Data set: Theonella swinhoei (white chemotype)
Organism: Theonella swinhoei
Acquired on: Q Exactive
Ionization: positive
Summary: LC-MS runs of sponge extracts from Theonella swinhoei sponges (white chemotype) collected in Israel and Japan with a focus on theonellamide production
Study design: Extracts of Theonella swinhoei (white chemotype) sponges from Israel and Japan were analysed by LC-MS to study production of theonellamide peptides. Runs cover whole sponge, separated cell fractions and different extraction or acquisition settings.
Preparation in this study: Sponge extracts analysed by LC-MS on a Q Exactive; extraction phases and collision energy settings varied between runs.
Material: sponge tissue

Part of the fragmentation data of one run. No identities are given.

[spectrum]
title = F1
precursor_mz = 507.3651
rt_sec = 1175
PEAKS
* 57.0707  0.05
* 67.0550  0.06
* 96.9959  0.09
* 104.1076  0.09
* 164.0327  0.05
* 184.0732  1.00
* 195.1010  0.06
* 263.8150  0.05
* 507.3647  0.65

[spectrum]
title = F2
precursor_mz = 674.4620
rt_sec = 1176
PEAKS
* 219.1743  0.03
* 267.1224  0.88
* 268.1257  0.11
* 323.1847  1.00
* 324.1883  0.16
* 379.2481  0.06
* 415.1744  0.50
* 416.1790  0.14
* 433.1862  0.27
* 434.1893  0.08
* 471.2376  0.32
* 472.2408  0.09
* 489.2488  0.06
* 527.2990  0.34
* 528.3022  0.13
* 583.3643  0.02

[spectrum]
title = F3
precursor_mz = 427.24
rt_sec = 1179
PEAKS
* 95.0164  0.05
* 117.8576  0.04
* 139.1647  0.05
* 177.1307  0.10
* 296.2469  0.09
* 301.1417  0.06
* 313.2582  0.05
* 314.2572  0.05
* 315.1188  0.07
* 319.6728  0.04
* 338.9273  0.05
* 351.9811  0.05
* 427.2440  1.00

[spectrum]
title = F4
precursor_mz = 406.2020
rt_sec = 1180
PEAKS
* 109.1019  0.03
* 127.1122  0.04
* 149.0235  0.03
* 195.0922  0.04
* 212.1181  1.00
* 213.1215  0.13
* 313.1438  0.08
* 406.2022  0.26

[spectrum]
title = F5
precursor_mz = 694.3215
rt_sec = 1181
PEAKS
* 65.0120  0.02
* 69.0705  0.12
* 105.0337  0.26
* 115.8894  0.03
* 123.0443  0.05
* 149.0231  0.10
* 151.8227  0.02
* 167.0348  0.02
* 191.1064  1.00
* 192.1099  0.09
* 217.0850  0.04
* 235.0952  0.16
* 253.1073  0.04
* 321.1701  0.34
* 322.1731  0.05
* 383.1119  0.14
* 425.1946  0.17
* 426.1991  0.04
* 469.1862  0.14
* 555.2622  0.12
* 573.2157  0.03

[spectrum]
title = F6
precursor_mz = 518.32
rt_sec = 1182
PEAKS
* 90.0657  0.20
* 146.9813  0.69
* 183.9343  0.18
* 250.9605  0.15
* 310.8624  0.19
* 313.2745  0.25
* 350.3238  0.21
* 459.2476  1.00

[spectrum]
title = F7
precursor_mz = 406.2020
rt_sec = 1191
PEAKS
* 149.0235  0.04
* 195.0922  0.04
* 212.1178  1.00
* 213.1211  0.15
* 313.1444  0.10
* 406.2021  0.26

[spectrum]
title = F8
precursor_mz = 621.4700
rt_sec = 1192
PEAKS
* 89.0605  0.05
* 133.0859  0.08
* 148.1196  0.05
* 200.8148  0.05
* 205.1075  0.08
* 241.1508  0.06
* 246.0893  0.05
* 311.2205  0.06
* 317.2538  0.05
* 546.6183  0.06
* 621.4690  1.00

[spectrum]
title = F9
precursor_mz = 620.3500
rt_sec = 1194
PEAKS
* 89.0603  1.00
* 117.0541  0.20
* 133.0856  0.44
* 156.8593  0.20
* 177.1118  0.22
* 205.1075  0.37
* 309.2032  0.77
* 415.9754  0.20

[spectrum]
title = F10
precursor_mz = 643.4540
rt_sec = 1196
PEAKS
* 62.9680  0.05
* 89.0604  0.10
* 103.9426  0.07
* 117.0666  0.06
* 133.0859  0.08
* 237.0804  0.07
* 291.1962  0.07
* 319.2222  0.08
* 355.0674  0.08
* 356.0713  0.08
* 375.2506  0.09
* 555.8057  0.06
* 640.1339  0.07
* 643.4539  1.00

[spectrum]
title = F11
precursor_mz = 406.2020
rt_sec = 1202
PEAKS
* 195.0919  0.05
* 212.1179  1.00
* 213.1213  0.14
* 313.1442  0.08
* 369.2013  0.04
* 406.2027  0.24

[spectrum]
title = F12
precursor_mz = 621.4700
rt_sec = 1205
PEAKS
* 89.0606  0.19
* 93.0425  0.06
* 133.0859  0.10
* 243.2990  0.06
* 455.2863  0.06
* 621.4686  1.00
